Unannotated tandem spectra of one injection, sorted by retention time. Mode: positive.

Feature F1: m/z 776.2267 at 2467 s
184.004 81
184.974 8
280.970 19
297.121 7
341.037 8
355.024 18
371.139 40
385.311 8
387.280 11
390.346 13
392.349 16
429.115 25
445.139 32
503.071 49
519.198 11
590.496 7
591.626 100
593.415 9
635.622 17
652.713 23
716.785 17
717.618 64
732.152 8
740.427 23
741.222 78
757.660 21
758.542 51
759.571 13

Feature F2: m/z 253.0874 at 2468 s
95.014 3
123.161 2
139.082 4
141.119 2
147.137 2
151.093 6
155.134 2
165.166 2
169.071 7
175.034 3
177.111 6
189.235 3
193.115 12
195.059 65
197.069 6
207.196 10
210.985 76
211.996 2
217.121 14
225.250 5
235.180 100
236.109 8

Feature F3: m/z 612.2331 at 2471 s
91.004 4
91.918 5
97.101 12
149.044 13
221.083 24
223.076 6
239.096 9
241.092 5
276.026 4
281.049 13
283.045 7
285.008 20
287.005 7
299.061 8
301.058 8
355.069 56
356.069 42
357.066 99
402.981 9
411.995 5
415.035 6
417.033 14
421.002 6
444.176 9
499.237 51
500.240 100
555.299 10
556.303 40

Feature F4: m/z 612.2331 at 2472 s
221.107 3
237.081 2
269.111 4
281.066 6
283.188 3
355.075 34
356.089 21
357.075 57
357.902 3
373.133 5
499.350 6
500.276 6
535.112 15
549.502 4
555.391 55
556.370 100
566.594 3
567.509 4
576.627 2
579.225 6
593.531 4
594.642 6
595.383 7

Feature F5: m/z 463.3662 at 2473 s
99.066 13
141.051 15
142.146 14
143.166 4
149.060 3
155.079 9
156.069 14
157.199 3
182.956 3
277.150 2
289.183 6
290.173 16
291.248 18
295.099 9
303.321 5
304.204 13
305.232 23
307.164 7
308.198 11
309.209 15
321.377 4
322.244 10
323.232 13
333.115 13
351.172 34
405.347 4
445.281 24
446.137 100

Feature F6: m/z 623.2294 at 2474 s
184.022 12
223.127 14
292.216 11
313.349 38
336.261 18
337.286 19
366.044 12
371.241 33
372.237 44
433.166 12
477.377 14
491.411 17
511.285 17
535.370 17
541.665 11
559.642 19
560.734 29
562.589 14
563.418 33
565.457 26
566.361 18
567.390 100
577.635 33
578.684 19
593.466 15
604.469 25
605.502 80
606.452 16

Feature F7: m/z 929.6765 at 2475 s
286.967 100
308.869 14
463.228 21
469.517 18
483.363 24
559.587 13
578.047 16
624.428 19
664.714 16
687.593 13
695.637 10
707.687 11
724.522 15
744.119 10
783.772 10
797.650 10
809.639 13
818.459 11
841.515 28
842.499 36
844.687 61
849.355 20
853.789 22
869.889 19
871.506 22
885.679 18
911.799 32
913.146 15

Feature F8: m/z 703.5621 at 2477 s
184.039 100
185.028 24
186.013 13
685.724 18

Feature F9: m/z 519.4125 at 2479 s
245.183 8
281.039 14
297.234 6
317.338 6
321.300 11
327.127 12
355.008 6
366.401 10
383.286 6
391.314 6
393.320 8
415.116 25
429.142 7
431.271 6
437.389 6
438.371 12
443.282 8
445.271 7
456.228 12
459.497 12
460.368 7
461.382 13
463.394 7
474.454 36
475.195 7
501.568 100
502.495 26
503.347 25

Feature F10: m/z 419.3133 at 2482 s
85.107 16
113.030 2
127.032 51
141.058 4
149.000 10
261.091 12
265.303 3
272.790 2
274.290 10
275.093 100
289.104 10
293.115 30
345.258 2
356.271 2
359.219 3
374.256 2
377.226 3
401.293 16

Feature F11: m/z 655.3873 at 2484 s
143.045 14
195.022 67
206.125 13
279.203 14
341.424 25
353.344 16
371.310 32
393.319 14
421.513 18
461.212 22
470.505 20
474.497 13
493.435 19
574.462 18
581.506 18
591.817 14
592.460 24
595.446 37
596.748 27
597.653 23
598.413 19
599.344 100
609.425 15
610.494 27
611.518 16
612.779 18
637.627 77
638.532 57

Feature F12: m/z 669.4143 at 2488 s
369.276 9
416.070 2
432.171 5
465.513 2
484.487 11
522.315 2
544.584 2
545.678 3
548.784 2
549.666 2
557.455 3
563.524 6
564.340 12
570.604 2
571.640 20
581.504 2
593.632 3
606.672 6
609.474 3
611.485 14
613.347 100
614.091 3
623.588 6
624.504 19
625.411 3
633.567 2
651.312 19
652.373 2

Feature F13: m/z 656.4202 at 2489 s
118.049 7
443.174 11
444.177 20
499.236 33
500.240 100
555.300 3
556.302 12

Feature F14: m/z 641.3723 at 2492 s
194.979 94
339.304 7
341.334 7
437.469 9
441.086 8
456.406 30
483.417 7
500.502 14
510.435 10
517.526 100
518.517 9
529.438 6
536.467 7
538.366 6
540.494 8
543.641 10
556.579 7
559.386 6
577.752 14
578.615 16
580.687 6
581.751 9
582.836 6
585.291 8
596.483 8
622.606 17
623.552 47
624.579 21

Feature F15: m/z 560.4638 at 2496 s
137.040 3
157.168 3
177.102 2
263.205 3
283.275 3
324.331 3
351.329 4
363.315 3
384.355 3
392.378 3
393.151 3
409.181 2
461.408 100
473.187 3
479.479 7
481.289 4
484.538 4
497.423 6
500.529 9
502.480 8
503.716 3
514.454 2
515.479 20
516.603 4
517.506 2
525.326 5
542.481 34
543.452 21

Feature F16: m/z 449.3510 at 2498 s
100.079 8
141.068 74
142.165 58
143.186 13
148.964 13
150.049 8
151.126 4
288.335 6
289.276 37
290.155 87
291.139 100
307.286 7
308.233 20
309.193 24
386.307 2
389.283 5
391.410 3
393.240 3
403.487 3
404.244 7
413.434 2
431.387 20
432.263 4
433.199 11

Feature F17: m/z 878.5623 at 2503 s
183.988 100
550.447 6
568.391 4
594.239 3
634.600 11
693.640 10
791.530 29
792.619 3
793.590 12
820.652 5
833.628 7
846.627 3
860.165 2
860.852 6

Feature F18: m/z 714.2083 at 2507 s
154.962 26
211.005 30
247.191 12
265.153 38
266.167 10
285.267 8
295.305 8
303.274 30
321.237 12
355.078 38
371.155 44
375.219 43
393.215 60
394.251 9
401.240 23
419.224 10
431.287 9
449.188 19
457.344 14
475.389 16
577.544 100
578.558 42
615.515 9
616.624 8
654.561 8
669.464 52
695.858 14
696.535 9

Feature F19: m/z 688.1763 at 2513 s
223.092 2
266.972 4
268.992 2
281.151 3
283.068 3
298.968 2
355.064 59
356.133 29
357.176 66
371.109 77
372.122 47
373.096 100
373.979 4
375.097 6
429.241 4
431.069 13
432.082 4
433.167 7
445.230 6
446.215 3
447.197 11
449.235 2
503.362 3
630.596 2
653.327 4
669.688 7
670.798 17
671.551 5

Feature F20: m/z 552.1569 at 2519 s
221.214 3
237.095 100
239.190 3
445.158 2
503.165 25
507.492 4
533.831 4
535.058 31

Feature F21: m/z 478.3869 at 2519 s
95.085 63
97.063 38
100.111 75
125.000 40
149.022 100
149.044 46
154.159 66
156.174 69
157.901 31
172.169 76
184.069 45
203.823 36
273.817 32
284.127 30
388.196 31

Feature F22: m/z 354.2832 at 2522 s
103.077 100
175.057 71
267.000 10
309.208 3
337.250 31

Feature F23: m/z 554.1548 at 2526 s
100.112 5
100.957 3
101.912 3
183.227 4
197.788 3
206.002 3
237.077 100
238.078 28
239.074 57
255.231 16
283.259 4
332.237 4
352.782 3
399.034 3
523.665 3
529.689 4

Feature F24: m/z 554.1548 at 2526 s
237.061 100
238.042 46
239.061 74
255.193 4
491.389 8
504.100 3
505.107 42
508.593 3
509.456 10
535.530 6
536.992 58

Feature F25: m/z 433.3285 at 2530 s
85.103 33
99.082 12
127.062 65
141.077 69
149.012 22
167.002 2
209.000 5
210.960 6
261.206 2
269.067 3
275.138 100
275.889 4
289.105 100
293.186 32
307.169 26
318.911 7
320.154 3
320.920 41
321.899 4
322.930 32
323.891 3
342.999 2
345.102 6
370.339 3
373.113 3
388.313 3
415.424 14
416.259 4

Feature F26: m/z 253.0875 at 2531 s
95.120 3
111.140 4
127.060 2
135.134 4
137.127 3
151.083 6
168.973 6
175.071 7
177.007 4
179.123 4
193.096 23
194.974 57
195.976 3
197.191 12
207.172 16
209.112 2
210.973 70
217.260 27
235.139 100
236.031 14

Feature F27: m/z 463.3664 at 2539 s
86.108 9
99.108 14
141.085 23
142.117 22
143.149 5
148.952 5
155.063 19
156.141 22
157.180 6
182.942 4
184.101 4
289.162 17
290.161 32
291.218 23
295.079 7
303.236 10
304.163 29
305.166 32
307.173 7
308.209 10
309.266 11
322.291 9
323.279 9
333.175 5
351.136 12
405.363 4
445.535 30
446.167 100

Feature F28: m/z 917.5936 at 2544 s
219.182 26
287.024 19
346.226 14
362.285 14
469.413 37
470.376 77
471.502 37
564.385 46
576.425 15
608.663 12
612.744 14
629.592 36
686.579 17
732.604 13
742.522 20
743.495 19
772.597 21
782.592 19
799.543 100
830.475 27
832.713 26
835.676 14
857.616 29
858.716 13
861.709 15
864.486 12
881.624 19
899.830 16

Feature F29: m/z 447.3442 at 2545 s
99.127 13
141.114 59
148.971 9
289.107 100
307.168 26
431.158 4

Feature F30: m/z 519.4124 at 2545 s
163.127 5
169.070 6
195.116 6
255.190 10
273.207 10
277.212 6
281.095 19
295.283 6
387.299 13
392.336 24
393.364 24
415.130 17
434.525 8
445.379 11
456.228 12
459.451 11
460.974 15
473.419 14
474.445 60
475.394 25
476.543 6
483.567 5
489.414 6
500.482 13
501.460 100
502.521 8
503.240 32
504.152 7

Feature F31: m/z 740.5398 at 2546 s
377.302 3
599.554 11
604.714 3
621.388 3
639.484 6
647.454 19
648.472 3
677.546 4
681.536 4
695.475 100
696.447 3
722.668 7
723.565 2

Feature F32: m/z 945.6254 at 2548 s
215.177 4
217.227 4
219.150 25
261.210 14
279.191 20
346.170 4
362.209 24
542.442 4
564.384 10
578.609 4
579.616 5
604.572 4
615.295 4
624.479 100
688.519 4
725.663 10
743.646 8
770.558 7
783.718 8
787.700 7
798.400 4
799.504 12
843.437 3
844.707 5
885.679 4
909.701 4
927.370 7
927.985 7

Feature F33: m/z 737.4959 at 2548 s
118.049 14
124.999 7
179.881 2
184.072 100
185.076 28
186.077 20
187.080 3
426.396 2
647.810 2
737.500 5

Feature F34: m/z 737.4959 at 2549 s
184.015 29
184.986 6
186.057 6
311.277 4
483.550 2
551.734 4
552.675 8
561.957 2
565.579 4
595.641 9
596.594 100
597.435 6
602.612 4
607.561 3
619.610 5
620.544 11
621.529 3
639.739 3
649.496 2
656.721 4
674.736 2
678.746 2
679.441 3
692.634 6
705.675 3
718.731 4
719.579 14
720.523 4

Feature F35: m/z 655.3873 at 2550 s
170.857 21
195.061 82
201.248 21
203.182 20
285.318 13
287.286 15
327.318 13
371.390 32
470.469 16
506.587 13
531.732 14
567.887 18
570.954 13
574.585 14
579.464 19
591.999 17
592.626 27
595.575 33
597.652 34
599.318 71
610.478 18
611.626 19
619.688 16
636.886 33
637.606 100
638.467 62
644.764 15
646.327 19

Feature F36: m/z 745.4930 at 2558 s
176.930 2
183.996 3
194.933 100
415.216 4
489.316 5
507.325 2
551.518 81
552.167 3
573.508 47
591.521 8
727.686 3

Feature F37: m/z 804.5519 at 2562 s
184.034 100
221.990 27
550.311 2
564.360 5
583.569 5
605.588 7
619.626 25
703.537 28
745.674 4
786.719 5

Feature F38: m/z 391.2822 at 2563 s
71.097 10
113.025 31
148.965 100
166.971 24
260.968 22
279.083 99
373.285 10

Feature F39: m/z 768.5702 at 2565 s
95.085 5
109.101 3
123.116 2
176.992 2
184.072 13
198.973 100
199.976 6
216.984 8
239.235 8
301.210 4
302.214 2
313.272 12
437.201 3
489.256 7
490.259 6
511.238 6
512.241 6
551.500 79
694.441 3
750.471 3

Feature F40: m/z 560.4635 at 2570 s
206.264 3
225.075 3
273.240 5
277.277 3
309.181 2
349.342 3
359.283 3
361.238 11
377.318 3
396.278 3
399.277 3
403.280 4
430.325 4
442.426 4
459.271 3
460.195 3
461.338 100
479.271 6
497.313 15
500.457 6
501.488 5
502.360 9
504.375 3
514.673 3
515.385 15
525.377 3
542.368 47
543.446 21

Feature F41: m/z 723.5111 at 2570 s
146.981 13
184.072 7
185.076 2
518.489 3
540.472 100
664.464 33

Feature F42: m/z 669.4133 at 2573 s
195.049 6
367.311 6
369.239 7
432.139 24
460.034 7
465.690 7
469.344 7
474.078 9
483.364 9
484.390 21
507.529 6
522.468 7
544.511 30
545.518 18
557.097 12
563.436 16
564.263 27
571.581 31
588.536 10
593.457 6
606.000 7
609.325 26
611.403 83
613.360 100
623.579 17
624.492 57
650.643 15
651.549 26

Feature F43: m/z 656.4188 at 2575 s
443.174 2
444.177 4
499.237 32
500.240 100
555.300 12
556.302 78
612.364 20

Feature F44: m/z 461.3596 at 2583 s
83.072 4
85.118 22
99.061 28
113.077 8
141.023 62
148.927 8
155.078 56
289.059 100
301.321 2
303.074 89
307.111 26
321.136 23

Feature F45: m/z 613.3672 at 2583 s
358.067 2
444.177 8
445.181 9
499.239 5
500.240 47
501.243 100
556.302 5
557.306 23
613.367 2

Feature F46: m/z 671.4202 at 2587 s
297.279 7
351.381 9
385.397 7
407.862 6
414.302 12
433.345 7
434.087 18
441.369 5
475.652 9
503.464 6
551.689 16
557.171 7
573.604 44
577.543 6
583.204 7
594.573 8
595.380 6
608.256 8
611.419 26
612.446 100
613.511 44
615.401 8
626.433 44
627.520 12
641.842 6
652.674 29
653.599 37
654.334 17

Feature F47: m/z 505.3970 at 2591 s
205.228 5
222.049 6
280.997 63
282.004 36
282.999 100
283.865 10
301.024 5
341.133 6
343.046 9
347.348 10
366.322 9
383.240 5
384.286 6
390.373 5
393.287 5
416.383 6
417.172 31
418.144 27
426.236 7
442.258 15
445.200 26
460.362 77
462.475 7
469.455 8
487.455 72
488.272 32
488.988 10
497.018 14

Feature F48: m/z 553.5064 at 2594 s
123.094 14
124.065 5
125.084 7
137.067 9
138.122 5
139.175 4
151.140 7
152.147 4
165.135 6
221.206 13
222.204 10
239.238 100
240.223 100
241.197 17
535.491 5
536.274 4

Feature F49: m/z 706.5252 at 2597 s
184.007 100
184.985 26
186.020 11
688.573 4

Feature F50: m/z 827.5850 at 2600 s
269.104 2
324.242 23
361.204 13
441.163 2
496.310 7
542.271 31
583.492 100
628.552 2
633.385 25
642.592 10
643.639 3
644.524 4
767.521 21
768.595 32
769.623 8
782.479 30
809.575 14
810.496 3

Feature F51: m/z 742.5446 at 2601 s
184.049 29
305.260 3
307.143 4
351.375 4
379.269 3
443.333 4
557.594 3
558.696 3
559.625 3
573.780 3
575.119 3
599.680 6
601.495 38
602.237 6
611.500 8
644.619 12
649.514 6
655.682 3
661.610 3
679.835 6
683.420 100
684.557 5
696.383 7
697.461 29
706.358 6
707.615 6
724.621 29
725.584 9

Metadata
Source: Mus musculus
Mass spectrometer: LTQ Orbitrap Velos Pro
Run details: time: 1 days; method: lipidomics LC-MS/MS positive mode, LTQ Orbitrap Velos Pro; material: lung
Dataset: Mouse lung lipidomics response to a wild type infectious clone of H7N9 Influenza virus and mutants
